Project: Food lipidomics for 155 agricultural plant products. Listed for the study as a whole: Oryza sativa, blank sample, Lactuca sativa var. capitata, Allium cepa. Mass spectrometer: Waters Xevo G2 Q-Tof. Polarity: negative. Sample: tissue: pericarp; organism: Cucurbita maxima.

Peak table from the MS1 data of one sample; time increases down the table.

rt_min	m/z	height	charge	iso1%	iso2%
4.90	822.5641	5.5e2	-	-	-
4.90	925.5023	2.0e2	-	-	-
4.90	694.4568	2.0e2	-	-	-
4.91	885.5958	3.6e2	-	-	-
4.91	199.8039	5.4e2	-	-	-
4.91	841.5826	5.3e2	-	-	-
4.91	842.5432	3.9e2	-	-	-
4.91	814.5616	3.5e2	-	-	-
4.91	847.6097	2.6e2	-	-	-
4.91	169.8780	2.4e2	-	-	-
4.92	826.5667	4.6e2	-	-	-
4.92	124.0532	3.7e2	-	-	-
4.92	884.5802	7.4e2	-	-	-
4.92	219.8470	3.5e2	-	-	-
4.92	882.5542	2.7e2	-	-	-
4.92	796.6358	2.0e2	-	-	-
4.92	713.5097	2.0e2	-	-	-
4.92	691.4404	7.0e2	-	-	-
4.92	142.8815	5.4e2	-	-	-
4.92	696.4662	2.3e2	-	-	-
4.93	160.8423	4.9e2	-	-	-
4.93	847.6005	2.9e2	-	-	-
4.93	954.5176	2.7e2	-	-	-
4.93	320.7168	2.3e2	-	-	-
4.93	886.5520	2.0e2	-	-	-
4.93	693.4509	7.4e2	-	-	-
4.93	824.5472	4.3e2	-	-	-
4.93	820.5747	3.1e2	-	-	-
4.93	846.5786	2.3e2	-	-	-
4.93	886.6533	2.1e2	-	-	-
4.94	819.5561	2.4e2	-	-	-
4.94	148.0517	1.9e2	-	-	-
4.94	144.8804	6.5e2	-	-	-
4.94	969.5464	4.5e2	-	-	-
4.94	794.5339	2.5e2	-	-	-
4.95	823.5896	6.9e2	-	-	-
4.95	692.4443	5.0e2	-	-	-
4.95	827.5683	1.9e2	-	-	-
4.95	199.8028	3.3e2	-	-	-
4.95	998.5318	2.0e2	-	-	-
4.95	201.8022	1.8e2	-	-	-
4.96	938.5339	4.9e2	-	-	-
4.96	124.0490	3.0e2	-	-	-
4.97	859.6229	6.1e2	-	-	-
4.97	123.0560	3.9e2	-	-	-
4.97	970.5495	3.5e2	-	-	-
4.97	845.6083	1.9e2	-	-	-
4.98	853.6180	5.8e2	-	-	-
4.98	829.5910	2.8e2	-	-	-
4.98	871.6155	2.4e2	-	-	-
4.98	974.7204	1.9e2	-	-	-
4.98	854.6249	5.6e2	-	-	-
4.98	160.8434	2.7e2	-	-	-
4.98	943.6389	2.6e2	-	-	-
4.98	794.5568	2.6e2	-	-	-
4.99	883.5662	2.3e2	-	-	-
4.99	803.5718	6.8e2	-	-	-
4.99	783.5769	5.6e2	-	-	-
4.99	892.6534	5.3e2	1	50	-
4.99	853.6086	5.2e2	-	-	-
4.99	142.8836	2.8e2	-	-	-
5.00	970.5235	2.3e2	-	-	-
5.00	834.6288	6.8e2	-	-	-
5.00	714.5039	3.0e2	-	-	-
5.00	847.6153	2.0e2	-	-	-
5.01	692.4324	5.5e2	-	-	-
5.01	137.0361	2.1e2	-	-	-
5.01	695.4679	5.7e2	-	-	-
5.01	485.2813	2.9e2	-	-	-
5.01	772.5653	6.6e2	-	-	-
5.01	148.0538	5.7e2	-	-	-
5.01	142.8806	3.1e2	-	-	-
5.01	850.5999	2.6e2	-	-	-
5.01	768.5735	2.4e2	-	-	-
5.01	631.5267	2.2e2	-	-	-
5.02	160.8415	6.0e2	-	-	-
5.02	802.5607	5.9e2	-	-	-
5.02	828.5820	5.0e2	-	-	-
5.02	123.0585	4.1e2	-	-	-
5.02	928.6367	3.4e2	-	-	-
5.02	840.5689	7.1e2	-	-	-
5.02	955.5391	5.4e2	-	-	-
5.02	877.6854	2.1e2	-	-	-
5.03	199.8087	4.5e2	-	-	-
5.03	106.0438	2.9e2	-	-	-
5.03	927.6268	5.5e2	-	-	-
5.03	841.5892	5.3e2	-	-	-
5.03	827.5588	2.8e2	-	-	-
5.04	971.5272	3.3e2	-	-	-
5.04	942.6540	3.3e2	1	86	-
5.04	791.5287	2.8e2	-	-	-
5.04	503.4131	6.4e2	-	-	-
5.04	943.5096	2.1e2	-	-	-
5.04	740.5741	5.2e2	-	-	-
5.04	692.4475	3.8e2	-	-	-
5.04	697.4889	3.8e2	-	-	-
5.04	856.6253	2.8e2	-	-	-
5.04	529.4286	2.1e2	-	-	-
5.05	969.5260	4.8e2	-	-	-
5.05	951.5307	3.6e2	-	-	-
5.05	956.5366	4.8e2	-	-	-
5.05	856.5385	4.0e2	-	-	-
5.05	768.5553	3.1e2	-	-	-
5.05	137.0079	2.0e2	-	-	-
5.05	627.4856	2.0e2	-	-	-
5.06	1005.4932	2.0e2	-	-	-
5.06	970.5443	5.2e2	-	-	-
5.06	868.5419	3.0e2	-	-	-
5.06	322.7159	3.6e2	-	-	-
5.06	630.5190	3.1e2	-	-	-
5.06	182.8360	2.3e2	-	-	-
5.07	816.5806	3.8e2	-	-	-
5.07	806.5766	2.0e2	-	-	-
5.07	826.5564	2.0e2	-	-	-
5.07	800.5489	3.6e2	-	-	-
5.07	134.0369	3.4e2	-	-	-
5.07	772.5789	3.3e2	-	-	-
5.08	843.6057	4.8e2	-	-	-
5.08	970.5094	4.6e2	-	-	-
5.08	849.5986	3.5e2	-	-	-
5.08	144.8822	2.7e2	-	-	-
5.08	970.5343	3.1e2	-	-	-
5.09	881.5721	7.4e2	-	-	-
5.09	164.8370	3.4e2	-	-	-
5.09	139.0094	2.2e2	-	-	-
5.09	199.8065	6.2e2	-	-	-
5.09	868.6295	4.5e2	-	-	-
5.09	692.4311	4.3e2	-	-	-
5.09	743.5591	5.4e2	-	-	-
5.09	842.5962	4.8e2	-	-	-
5.09	856.5576	4.0e2	-	-	-
5.09	729.5479	2.6e2	-	-	-
5.10	142.8848	3.8e2	-	-	-
5.10	971.5379	3.2e2	-	-	-
5.10	801.5516	2.6e2	-	-	-
5.10	187.9413	3.9e2	-	-	-
5.10	255.8262	2.5e2	-	-	-
5.11	694.4295	2.5e2	-	-	-
5.11	825.5551	1.9e2	-	-	-
5.11	144.8794	5.3e2	-	-	-
5.11	160.8426	5.0e2	-	-	-
5.11	850.6048	3.0e2	-	-	-
5.11	910.5826	2.1e2	-	-	-
5.12	600.5280	5.4e2	-	-	-
5.12	739.5825	5.2e2	-	-	-
5.12	740.5801	4.0e2	-	-	-
5.12	951.5122	3.8e2	-	-	-
5.12	848.5953	3.7e2	-	-	-
5.12	653.5010	2.0e2	-	-	-
5.12	692.4401	4.2e2	-	-	-
5.13	883.5279	6.2e2	-	-	-
5.13	884.5513	6.5e2	1	86	-
5.13	952.5118	3.5e2	-	-	-
5.14	842.5953	4.3e2	-	-	-
5.14	800.5560	3.6e2	-	-	-
5.15	629.5299	6.8e2	-	-	-
5.15	995.5040	4.6e2	-	-	-
5.15	630.5210	3.5e2	-	-	-
5.15	615.4618	5.3e2	-	-	-
5.15	616.4729	2.0e2	-	-	-
5.17	219.8467	7.0e2	-	-	-
5.17	1035.5568	2.8e2	-	-	-
5.19	962.5562	6.8e2	-	-	-
5.19	961.5471	6.2e2	-	-	-
5.19	1002.5778	4.7e2	-	-	-
5.19	162.8390	4.6e2	-	-	-
5.19	1047.5553	1.9e2	-	-	-
5.21	1071.3930	6.4e2	1	84	-
5.21	221.8434	4.7e2	-	-	-
5.21	1031.5698	4.0e2	-	-	-
5.21	322.7177	3.6e2	-	-	-
5.21	1001.5576	2.1e2	-	-	-
5.23	983.5501	6.2e2	-	-	-
5.23	1073.3743	4.9e2	-	-	-
5.23	320.7168	4.6e2	-	-	-
5.23	1008.5397	4.6e2	-	-	-
5.23	997.5385	3.6e2	1	84	-
5.23	1016.5741	2.9e2	-	-	-
5.23	1011.5650	2.1e2	-	-	-
5.25	1025.5432	6.5e2	-	-	-
5.25	995.5584	6.0e2	-	-	-
5.25	1052.5232	3.4e2	-	-	-
5.29	1030.5852	3.3e2	-	-	-
5.29	1000.5670	2.0e2	-	-	-
5.31	942.6792	4.1e2	-	-	-
5.31	883.5538	2.0e2	-	-	-
5.32	784.5970	6.4e2	1	40	-
5.33	773.5972	5.2e2	-	-	-
5.33	770.5763	2.1e2	-	-	-
5.33	841.5754	2.0e2	-	-	-
5.34	199.8038	6.1e2	-	-	-
5.34	999.5671	4.1e2	-	-	-
5.34	800.5402	3.8e2	-	-	-
5.35	827.6200	4.9e2	-	-	-
5.35	1000.5810	4.6e2	-	-	-
5.35	976.5729	3.6e2	-	-	-
5.35	803.5971	2.3e2	-	-	-
5.35	843.6020	4.9e2	-	-	-
5.35	991.5024	3.4e2	-	-	-
5.35	884.6411	2.5e2	-	-	-
5.35	928.5021	4.0e2	-	-	-
5.35	833.6218	3.9e2	-	-	-
5.36	781.6263	6.1e2	-	-	-
5.36	322.7131	2.4e2	-	-	-
5.36	169.8785	2.6e2	-	-	-
5.37	869.6228	4.6e2	-	-	-
5.37	148.0568	2.3e2	-	-	-
5.37	782.6112	5.4e2	-	-	-
5.37	765.6126	2.7e2	-	-	-
5.38	857.6058	2.8e2	-	-	-
5.38	137.0047	2.6e2	-	-	-
5.38	672.5687	2.5e2	-	-	-
5.38	844.6158	5.2e2	-	-	-
5.38	692.4330	5.1e2	-	-	-
5.38	832.5899	5.1e2	-	-	-
5.38	137.0123	4.6e2	-	-	-
5.38	142.8807	3.6e2	-	-	-
5.38	804.5793	4.7e2	-	-	-
5.38	868.6050	4.1e2	-	-	-
5.38	990.4955	4.0e2	-	-	-
5.38	162.8355	3.5e2	-	-	-
5.38	148.0475	3.0e2	-	-	-
5.38	909.6955	2.6e2	-	-	-
5.38	941.5574	2.2e2	-	-	-
5.39	923.6446	6.1e2	-	-	-
5.39	803.5768	5.6e2	-	-	-
5.39	889.6685	4.7e2	-	-	-
5.39	840.5791	3.7e2	-	-	-
5.39	134.0367	3.4e2	-	-	-
5.39	324.7128	2.3e2	-	-	-
5.39	106.0411	2.2e2	-	-	-
5.40	729.5955	6.9e2	-	-	-
5.40	672.4693	3.9e2	-	-	-
5.40	939.6743	3.5e2	-	-	-
5.40	802.5653	3.1e2	-	-	-
5.40	125.0329	2.9e2	-	-	-
5.41	670.4506	6.8e2	-	-	-
5.41	766.6346	5.9e2	-	-	-
5.41	796.5941	4.5e2	-	-	-
5.41	856.6184	4.3e2	1	56	57
5.41	956.5504	3.9e2	-	-	-
5.41	695.4695	3.4e2	1	64	-
5.41	890.6874	2.6e2	-	-	-
5.41	712.6066	6.7e2	-	-	-
5.41	974.7216	6.7e2	1	84	-
5.41	801.6061	4.2e2	-	-	-
5.41	952.5060	2.4e2	-	-	-
5.41	841.5755	2.3e2	-	-	-
5.42	826.6810	3.2e2	-	-	-
5.42	826.5615	2.6e2	-	-	-
5.43	802.5946	3.3e2	-	-	-
5.43	713.6212	3.2e2	-	-	-
5.44	528.4238	5.8e2	-	-	-
5.44	670.4628	5.8e2	-	-	-
5.44	636.4511	3.1e2	-	-	-
5.44	813.6388	2.8e2	-	-	-
5.45	784.5942	5.6e2	-	-	-
5.45	913.6880	2.2e2	-	-	-
5.46	142.8852	4.6e2	-	-	-
5.46	322.7180	3.6e2	-	-	-
5.47	997.5624	3.5e2	-	-	-
5.47	942.5721	3.5e2	-	-	-
5.47	970.7084	2.8e2	-	-	-
5.47	908.5821	2.7e2	-	-	-
5.47	930.5373	2.3e2	-	-	-
5.47	987.6699	2.3e2	-	-	-
5.49	956.6706	3.2e2	-	-	-
5.49	120.0575	2.6e2	-	-	-
5.49	980.5479	2.2e2	-	-	-
5.50	783.5966	4.8e2	-	-	-
5.50	771.5843	4.7e2	-	-	-
5.50	1019.5848	2.9e2	-	-	-
5.50	828.5595	2.2e2	-	-	-
5.50	944.6961	2.1e2	-	-	-
5.50	130.0406	2.0e2	-	-	-
5.51	930.5029	5.8e2	-	-	-
5.51	942.5616	3.8e2	-	-	-
5.51	1004.5715	3.6e2	-	-	-
5.51	1021.5696	2.9e2	-	-	-
5.51	997.5353	2.8e2	-	-	-
5.51	965.5353	2.4e2	-	-	-
5.53	1005.5342	7.1e2	-	-	-
5.53	961.5531	5.9e2	1	65	-
5.53	981.5517	5.0e2	-	-	-
5.53	987.5782	4.8e2	-	-	-
5.53	998.5849	4.3e2	-	-	-
5.53	1031.5536	3.9e2	-	-	-
5.53	557.4647	3.7e2	1	56	-
5.54	199.8064	5.6e2	-	-	-
5.54	866.5964	3.2e2	-	-	-
5.54	144.8777	1.9e2	-	-	-
5.56	616.4802	5.0e2	-	-	-
5.56	896.5778	4.1e2	-	-	-
5.56	953.5701	3.4e2	-	-	-
5.56	221.8455	2.9e2	-	-	-
5.56	1008.5283	2.2e2	-	-	-
5.57	768.4225	3.2e2	-	-	-
5.57	629.4162	2.6e2	-	-	-
5.58	856.6114	5.6e2	-	-	-
5.58	843.6004	3.3e2	-	-	-
5.60	691.4289	5.7e2	-	-	-
5.60	674.5910	2.7e2	-	-	-
5.61	638.5931	5.6e2	-	-	-
5.61	786.6026	5.1e2	-	-	-
5.61	142.8796	3.4e2	-	-	-
5.61	896.6799	2.4e2	-	-	-
5.62	136.0532	6.1e2	-	-	-
5.62	684.6179	4.4e2	-	-	-
5.62	144.8808	4.3e2	-	-	-
5.62	875.6101	3.0e2	-	-	-
5.62	485.2835	2.7e2	-	-	-
5.63	1056.7405	3.2e2	-	-	-
5.64	670.4359	6.1e2	-	-	-
5.64	899.6466	5.8e2	-	-	-
5.64	697.4920	3.0e2	-	-	-
5.65	195.8102	6.5e2	-	-	-
5.65	924.6708	2.4e2	-	-	-
5.65	895.6803	2.4e2	-	-	-
5.65	162.8403	2.3e2	-	-	-
5.65	749.5830	2.2e2	-	-	-
5.65	430.6293	2.1e2	-	-	-
5.65	838.6950	4.2e2	-	-	-
5.65	219.8472	3.5e2	-	-	-
5.66	779.5813	4.8e2	-	-	-
5.66	876.6588	4.1e2	-	-	-
5.66	804.5588	3.9e2	-	-	-
5.66	875.6671	2.6e2	-	-	-
5.66	681.6304	7.4e2	-	-	-
5.66	697.4834	4.5e2	-	-	-
5.66	748.5805	3.7e2	-	-	-
5.66	694.4562	3.3e2	-	-	-
5.66	936.6535	2.6e2	-	-	-
5.67	687.5924	5.8e2	-	-	-
5.67	765.6498	3.1e2	-	-	-
5.67	764.6506	3.4e2	-	-	-
5.68	688.5941	5.5e2	-	-	-
5.68	719.6004	5.2e2	-	-	-
5.68	714.6113	4.1e2	-	-	-
5.68	766.6331	3.1e2	-	-	-
5.68	840.5873	2.8e2	-	-	-
5.68	734.6372	2.6e2	-	-	-
5.68	182.8324	2.0e2	-	-	-
5.68	778.5892	6.4e2	-	-	-
5.68	804.5794	5.0e2	-	-	-
5.69	522.5033	4.4e2	-	-	-
5.69	858.6347	3.4e2	-	-	-
5.69	559.4682	2.0e2	-	-	-
5.69	670.4552	7.2e2	-	-	-
5.69	587.4718	3.6e2	-	-	-
5.69	1027.7274	3.3e2	-	-	-
5.70	832.6129	2.1e2	-	-	-
5.70	976.7452	5.3e2	-	-	-
5.70	799.5958	4.3e2	-	-	-
5.70	844.6102	3.9e2	-	-	-
5.70	872.7254	2.0e2	-	-	-
5.71	842.5885	4.6e2	-	-	-
5.71	767.4199	3.3e2	-	-	-
5.71	868.6365	2.3e2	-	-	-
5.71	318.7120	1.9e2	-	-	-
5.71	692.4410	4.3e2	-	-	-
5.71	868.5742	2.9e2	-	-	-
5.71	148.0532	2.7e2	-	-	-
5.71	910.6897	2.3e2	-	-	-
5.71	940.5239	2.2e2	-	-	-
5.71	1048.5613	2.1e2	-	-	-
5.71	797.6168	5.9e2	-	-	-
5.71	1079.7526	5.5e2	1	69	-
5.71	1051.7508	4.8e2	-	-	-
5.71	951.5237	4.5e2	-	-	-
5.72	423.4261	6.5e2	-	-	-
5.72	954.7398	3.9e2	-	-	-
5.72	123.0560	2.7e2	-	-	-
5.72	1050.5601	2.4e2	-	-	-
5.72	969.6727	7.4e2	-	-	-
5.72	522.4964	7.1e2	1	23	-
5.72	845.6128	3.2e2	-	-	-
5.72	975.7077	2.9e2	-	-	-
5.73	899.6430	4.6e2	-	-	-
5.73	984.7213	4.2e2	-	-	-
5.73	940.5442	2.8e2	-	-	-
5.73	936.7161	2.4e2	-	-	-
5.73	954.5511	2.0e2	-	-	-
5.73	1052.7323	1.9e2	-	-	-
5.73	541.4207	4.0e2	-	-	-
5.73	868.6161	3.3e2	-	-	-
5.73	982.7254	2.4e2	-	-	-
5.73	324.7139	2.2e2	-	-	-
5.74	541.4314	2.9e2	-	-	-
5.74	800.5455	2.4e2	-	-	-
5.74	424.4259	2.3e2	-	-	-
5.74	695.4645	4.9e2	-	-	-
5.74	672.4712	3.7e2	-	-	-
5.74	923.5889	2.4e2	-	-	-
5.74	856.6074	2.4e2	-	-	-
5.74	857.6153	3.6e2	-	-	-
5.74	981.7155	3.6e2	-	-	-
5.74	951.5111	2.6e2	-	-	-
5.75	856.5903	4.3e2	-	-	-
5.75	1079.7394	3.9e2	-	-	-
5.75	984.7042	6.1e2	-	-	-
